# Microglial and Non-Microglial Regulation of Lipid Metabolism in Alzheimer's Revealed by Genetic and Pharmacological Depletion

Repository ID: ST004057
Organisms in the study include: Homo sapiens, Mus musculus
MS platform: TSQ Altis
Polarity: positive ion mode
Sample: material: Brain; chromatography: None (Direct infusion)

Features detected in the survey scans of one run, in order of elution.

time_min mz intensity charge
0.88 893.5 2.9e5 -
0.88 544.0 2.8e5 -
0.89 658.5 5.0e5 1
0.89 806.1 3.8e5 -
0.89 996.6 3.3e5 -
0.89 862.3 3.3e5 -
0.89 642.0 3.1e5 -
0.89 717.6 3.1e5 -
0.89 691.1 3.0e5 -
0.89 857.8 3.0e5 -
0.89 961.6 2.9e5 -
0.89 665.4 2.8e5 -
0.89 719.6 2.8e5 -
0.89 950.5 2.6e5 -
0.89 989.9 2.4e5 -
0.90 575.3 6.1e5 -
0.90 576.3 4.8e5 -
0.90 654.7 3.6e5 -
0.90 717.1 3.0e5 -
0.90 656.0 2.7e5 -
0.90 939.5 2.6e5 -
0.90 593.3 1.4e6 1
0.90 595.3 9.9e5 1
0.90 592.2 6.7e5 -
0.90 879.6 5.1e5 -
0.90 558.7 5.0e5 -
0.90 577.6 4.9e5 -
0.90 713.3 3.7e5 -
0.90 586.4 3.4e5 -
0.90 787.0 3.4e5 -
0.90 870.3 3.0e5 -
0.90 649.0 2.8e5 -
0.90 642.9 2.8e5 -
0.90 724.8 2.7e5 -
0.90 988.5 2.7e5 -
0.90 876.9 2.6e5 -
0.91 635.0 6.5e5 -
0.91 866.4 5.1e5 -
0.91 616.9 4.2e5 -
0.91 731.5 3.8e5 -
